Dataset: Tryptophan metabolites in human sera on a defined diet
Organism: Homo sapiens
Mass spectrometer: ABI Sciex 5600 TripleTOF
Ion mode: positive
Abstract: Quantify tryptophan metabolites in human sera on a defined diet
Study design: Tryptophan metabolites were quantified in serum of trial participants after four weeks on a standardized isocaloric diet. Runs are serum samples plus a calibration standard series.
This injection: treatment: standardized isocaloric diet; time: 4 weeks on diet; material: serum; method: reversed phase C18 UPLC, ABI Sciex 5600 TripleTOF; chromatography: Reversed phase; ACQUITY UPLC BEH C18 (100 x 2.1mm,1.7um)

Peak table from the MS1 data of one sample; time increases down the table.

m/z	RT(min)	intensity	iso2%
175.055	4.37	7.2e1	-
126.981	4.49	1.9e2	-
69.999	4.49	1.8e2	-
143.120	4.53	3.0e2	-
141.001	4.53	2.6e2	-
97.109	4.53	2.5e2	-
142.099	4.53	1.9e2	-
107.959	4.53	1.4e2	-
327.112	4.53	1.4e2	-
279.188	4.53	1.3e2	-
98.069	4.53	1.3e2	-
182.980	4.53	1.3e2	-
137.076	4.53	1.1e2	-
105.965	4.53	1.1e2	-
100.941	4.53	8.5e1	-
223.933	4.53	7.6e1	-
146.946	4.53	7.2e1	-
202.165	4.53	7.2e1	-
100.120	4.53	7.2e1	-
138.000	4.53	6.9e1	-
132.015	4.53	6.8e1	-
108.970	4.53	5.3e1	-
155.018	4.53	4.2e1	-
95.093	4.56	4.2e2	-
215.995	4.56	5.0e1	-
185.943	4.56	3.9e1	-
98.969	4.60	7.8e2	-
186.976	4.60	5.7e2	-
155.121	4.60	5.5e2	-
141.105	4.60	5.2e2	-
187.080	4.60	5.0e2	-
158.133	4.60	4.5e2	-
195.933	4.60	4.5e2	-
114.101	4.60	2.8e2	-
225.282	4.60	2.6e2	-
275.920	4.60	2.5e2	-
64.001	4.60	2.5e2	-
137.109	4.60	2.2e2	-
355.153	4.60	2.1e2	-
90.515	4.60	2.0e2	-
113.116	4.60	2.0e2	-
227.157	4.60	1.9e2	-
104.017	4.60	1.8e2	-
86.067	4.60	1.7e2	-
262.887	4.60	1.6e2	-
115.949	4.60	1.6e2	-
94.072	4.60	1.5e2	-
143.949	4.60	1.5e2	-
93.077	4.60	1.4e2	-
90.954	4.60	1.4e2	-
151.125	4.60	1.4e2	-
218.951	4.60	1.3e2	-
163.957	4.60	1.3e2	-
239.262	4.60	1.1e2	-
197.932	4.60	1.0e2	-
141.997	4.60	8.8e1	-
119.097	4.60	8.0e1	-
207.197	4.60	7.1e1	-
154.138	4.64	3.3e2	-
172.114	4.64	2.2e2	-
171.167	4.64	1.6e2	-
115.085	4.64	1.3e2	-
225.983	4.64	7.1e1	-
133.042	4.64	6.9e1	-
82.020	4.64	6.7e1	-
97.072	4.64	5.0e1	-
102.963	4.64	4.4e1	-
212.904	4.64	4.4e1	-
153.106	4.68	5.3e2	-
175.136	4.68	4.2e2	-
254.134	4.68	1.6e2	-
253.206	4.68	1.6e2	-
98.105	4.68	1.3e2	-
197.101	4.68	1.3e2	-
107.095	4.68	1.2e2	-
342.134	4.68	1.1e2	-
271.293	4.68	1.1e2	-
165.109	4.68	9.3e1	-
161.109	4.68	9.2e1	-
202.129	4.68	8.6e1	-
186.133	4.68	7.4e1	-
163.092	4.68	7.3e1	-
171.120	4.72	6.6e2	-
125.118	4.72	4.0e2	-
213.136	4.72	3.0e2	-
246.162	4.72	4.2e1	-
239.116	4.76	2.9e2	-
162.014	4.76	2.1e2	-
158.017	4.76	1.7e2	-
135.092	4.76	1.5e2	-
114.064	4.76	1.2e2	-
108.090	4.76	1.1e2	-
196.933	4.76	1.0e2	-
158.097	4.76	9.3e1	-
109.037	4.76	7.7e1	-
101.068	4.76	7.4e1	-
288.061	4.79	3.0e2	-
391.330	4.79	2.8e2	-
234.008	4.79	2.4e2	-
162.071	4.79	1.9e2	-
85.035	4.79	1.8e2	-
234.112	4.79	1.4e2	-
355.113	4.79	7.6e1	-
143.095	4.79	4.6e1	-
121.076	4.79	4.6e1	-
81.022	4.79	4.0e1	-
245.162	4.83	2.0e2	-
303.917	4.83	9.3e1	-
209.965	4.83	7.0e1	-
195.120	4.87	1.5e2	-
130.061	4.91	4.1e2	-
200.095	4.91	1.1e2	-
221.137	4.91	1.0e2	-
81.944	4.91	3.4e1	-
171.117	4.95	2.1e2	-
137.077	4.95	6.9e1	-
144.973	4.95	5.8e1	-
245.914	4.95	5.7e1	-
87.050	4.95	5.0e1	-
169.102	4.99	5.6e2	-
151.090	4.99	2.9e2	-
123.091	4.99	2.8e2	-
155.018	4.99	1.3e2	-
225.982	4.99	1.1e2	-
367.344	4.99	9.3e1	-
131.941	4.99	5.0e1	-
151.937	4.99	3.1e1	-
139.089	5.02	1.6e2	-
167.934	5.02	1.5e2	-
392.332	5.02	1.1e2	-
243.910	5.02	8.6e1	-
210.951	5.02	7.6e1	-
223.931	5.02	6.8e1	-
70.070	5.02	4.7e1	-
245.883	5.02	4.4e1	-
183.120	5.06	2.0e2	-
186.167	5.06	1.2e2	-
141.081	5.06	1.1e2	-
118.948	5.06	7.8e1	-
101.068	5.10	2.3e2	-
111.053	5.10	2.1e2	-
259.194	5.10	2.1e2	-
191.954	5.10	9.2e1	-
154.983	5.10	6.3e1	-
217.882	5.10	5.1e1	-
166.102	5.14	5.3e2	-
175.134	5.14	3.5e2	-
279.190	5.14	2.3e2	-
116.984	5.14	1.8e2	-
223.087	5.14	1.3e2	-
223.160	5.14	1.2e2	-
170.103	5.14	9.8e1	-
151.125	5.14	9.3e1	-
125.996	5.14	7.1e1	-
138.068	5.14	6.6e1	-
167.104	5.18	4.5e2	-
149.090	5.18	4.1e2	-
391.330	5.18	1.6e2	-
165.106	5.18	7.5e1	-
111.125	5.18	5.9e1	-
150.141	5.18	5.8e1	-
74.942	5.18	3.5e1	-
215.148	5.22	6.1e2	-
230.129	5.22	2.7e2	-
391.334	5.22	2.4e2	-
258.916	5.22	1.9e2	-
115.097	5.22	1.8e2	-
181.104	5.22	1.6e2	-
219.921	5.22	1.4e2	-
143.047	5.22	1.3e2	-
122.074	5.22	1.3e2	-
130.098	5.22	1.3e2	-
225.114	5.22	1.3e2	-
144.080	5.22	1.2e2	-
155.093	5.22	1.2e2	-
135.129	5.22	1.1e2	-
179.125	5.22	1.1e2	-
85.034	5.22	1.1e2	-
262.889	5.22	1.0e2	-
129.982	5.22	9.0e1	-
133.942	5.22	8.6e1	-
171.166	5.22	8.5e1	-
225.937	5.22	8.4e1	-
277.135	5.22	7.8e1	-
83.946	5.22	7.7e1	-
184.904	5.22	7.0e1	-
102.063	5.22	6.6e1	-
143.948	5.22	5.8e1	-
237.969	5.22	5.7e1	-
168.083	5.22	4.8e1	-
140.986	5.22	4.4e1	-
128.963	5.25	3.9e2	-
55.011	5.25	2.4e2	-
129.065	5.25	2.3e2	-
155.097	5.25	1.6e2	-
158.019	5.25	1.5e2	-
187.079	5.25	7.4e1	-
72.085	5.25	5.7e1	-
327.119	5.25	5.3e1	-
199.190	5.25	5.0e1	-
97.072	5.25	4.1e1	-
159.128	5.25	3.9e1	-
183.121	5.29	4.7e2	-
126.971	5.29	2.4e2	-
161.029	5.29	2.1e2	-
341.132	5.29	1.7e2	-
236.194	5.29	1.7e2	-
137.108	5.29	1.6e2	-
119.095	5.29	1.6e2	-
163.090	5.29	1.4e2	-
358.242	5.29	1.1e2	-
108.053	5.29	1.1e2	-
193.937	5.29	8.6e1	-
180.118	5.29	6.9e1	-
56.015	5.29	5.4e1	-
107.058	5.29	4.8e1	-
146.945	5.29	4.1e1	-
135.958	5.33	1.3e2	-
138.992	5.33	7.9e1	-
102.021	5.33	7.8e1	-
185.134	5.33	6.6e1	-
138.000	5.33	5.5e1	-
289.194	5.37	5.1e2	-
313.179	5.37	3.7e2	-
156.981	5.37	2.6e2	-
172.151	5.37	2.4e2	-
353.354	5.37	2.3e2	-
158.134	5.37	1.6e2	-
143.096	5.37	1.4e2	-
171.097	5.37	1.2e2	-
148.948	5.37	1.1e2	-
141.994	5.37	1.1e2	-
180.084	5.37	1.0e2	-
235.122	5.37	1.0e2	-
221.175	5.37	1.0e2	-
75.951	5.37	5.4e1	-
81.943	5.37	2.8e1	-
114.101	5.41	6.1e2	-
141.104	5.41	4.7e2	-
95.093	5.41	4.5e2	-
182.098	5.41	3.6e2	-
142.101	5.41	2.7e2	-
132.114	5.41	2.2e2	-
160.112	5.41	1.9e2	-
86.102	5.41	1.6e2	-
79.059	5.41	1.3e2	-
209.103	5.45	8.7e1	-
151.090	5.56	6.0e2	-
79.060	5.56	2.4e2	-
81.076	5.56	2.2e2	-
167.087	5.56	6.9e1	-
87.051	5.56	5.5e1	-
133.042	5.56	5.1e1	-
171.119	5.60	5.5e2	-
271.146	5.60	5.2e2	-
91.061	5.60	2.2e2	-
127.051	5.60	1.9e2	-
145.968	5.60	1.4e2	-
171.012	5.60	1.4e2	-
210.956	5.60	1.3e2	-
100.120	5.60	1.3e2	-
100.083	5.60	1.3e2	-
223.119	5.60	1.3e2	-
93.077	5.60	1.2e2	-
371.360	5.60	1.2e2	-
239.264	5.60	1.1e2	-
133.115	5.60	8.8e1	-
175.134	5.60	7.1e1	-
163.128	5.60	6.8e1	-
115.063	5.60	6.2e1	-
155.085	5.60	5.7e1	-
99.091	5.60	4.6e1	-
201.028	5.60	4.3e1	-
262.885	5.64	8.7e1	-
172.010	5.64	7.8e1	-
253.132	5.64	7.6e1	-
127.087	5.64	7.3e1	-
178.141	5.64	5.4e1	-
68.998	5.64	5.4e1	-
168.121	5.64	4.6e1	-
108.971	5.64	3.7e1	-
181.107	5.71	1.3e2	-
191.089	5.71	7.0e1	-
211.166	5.75	3.1e2	-
371.147	5.75	1.7e2	-
97.962	5.75	1.5e2	-
213.135	5.75	1.5e2	-
125.977	5.75	1.5e2	-
130.097	5.75	1.1e2	-
174.130	5.75	7.3e1	-
202.129	5.75	7.1e1	-
184.980	5.75	4.6e1	-
97.972	5.79	4.4e2	-
139.124	5.79	3.3e2	-
199.117	5.79	1.5e2	-
111.054	5.79	8.7e1	-
116.984	5.79	8.1e1	-
223.930	5.79	7.8e1	-
115.096	5.79	7.1e1	-
198.133	5.79	7.1e1	-
241.909	5.79	5.5e1	-
119.967	5.79	4.7e1	-
98.969	5.83	7.8e2	-
391.327	5.83	7.2e2	-
236.964	5.83	5.5e2	-
195.932	5.83	5.4e2	-
353.358	5.83	5.3e2	-
186.976	5.83	4.9e2	-
371.144	5.83	4.5e2	-
126.976	5.83	4.5e2	-
220.136	5.83	4.4e2	-
141.972	5.83	4.2e2	-
157.982	5.83	4.2e2	-
143.972	5.83	4.0e2	-
279.124	5.83	3.9e2	-
190.953	5.83	3.6e2	-
205.107	5.83	3.4e2	-
465.498	5.83	3.2e2	-
171.097	5.83	3.0e2	-
369.394	5.83	3.0e2	-
117.969	5.83	2.9e2	-
225.282	5.83	2.7e2	-
140.106	5.83	2.5e2	-
383.341	5.83	2.4e2	-
140.082	5.83	2.4e2	-
142.980	5.83	2.3e2	-
101.972	5.83	2.2e2	-
355.150	5.83	2.1e2	-
195.121	5.83	2.1e2	-
225.983	5.83	2.0e2	-
110.969	5.83	1.9e2	-
169.109	5.83	1.9e2	-
413.316	5.83	1.8e2	-
351.347	5.83	1.8e2	-
217.883	5.83	1.7e2	-
128.083	5.83	1.7e2	-
126.066	5.83	1.7e2	-
161.027	5.83	1.7e2	-
184.151	5.83	1.6e2	-
86.067	5.83	1.5e2	-
336.166	5.83	1.5e2	-
102.020	5.83	1.5e2	-
110.017	5.83	1.5e2	-
269.167	5.83	1.5e2	-
158.018	5.83	1.4e2	-
135.056	5.83	1.4e2	-
99.052	5.83	1.4e2	-
96.051	5.83	1.3e2	-
219.920	5.83	1.1e2	-
162.011	5.83	1.1e2	-
99.956	5.83	1.1e2	-
303.917	5.83	9.3e1	-
143.094	5.83	9.2e1	-
355.112	5.83	8.9e1	-
172.116	5.83	8.5e1	-
150.141	5.83	7.2e1	-
179.087	5.83	7.1e1	-
143.949	5.83	7.1e1	-
218.133	5.83	7.0e1	-
91.512	5.83	6.8e1	-
79.005	5.83	6.5e1	-
260.916	5.83	5.7e1	-
181.103	5.87	2.1e2	-
182.981	5.87	9.1e1	-
245.918	5.87	7.6e1	-
184.904	5.87	6.4e1	-
151.936	5.87	5.0e1	-
333.229	5.91	4.0e2	-
209.963	5.91	7.0e1	-
207.124	5.91	6.3e1	-
132.016	5.91	5.5e1	-
166.103	5.94	3.3e2	-
203.073	5.94	1.3e2	-
238.167	5.94	1.3e2	-
165.106	5.94	1.2e2	-
83.055	5.94	5.0e1	-
81.943	5.94	4.6e1	-
185.134	5.98	8.0e1	-
271.294	5.98	6.0e1	-
182.100	5.98	5.6e1	-
111.090	6.02	2.4e2	-
73.950	6.02	1.6e2	-
61.012	6.02	1.5e2	-
81.076	6.02	1.3e2	-
198.097	6.02	6.0e1	-
153.069	6.02	5.5e1	-
235.158	6.02	5.4e1	-
111.126	6.02	4.9e1	-
67.058	6.06	3.6e2	-
137.108	6.06	3.3e2	-
235.196	6.06	2.8e2	-
225.137	6.06	1.5e2	-
185.005	6.06	1.3e2	-
131.962	6.06	8.5e1	-
124.050	6.06	8.3e1	-
271.081	6.10	4.6e2	-
127.124	6.10	2.2e2	-
256.114	6.10	1.6e2	-
119.096	6.14	2.9e2	-
225.070	6.14	2.4e2	-
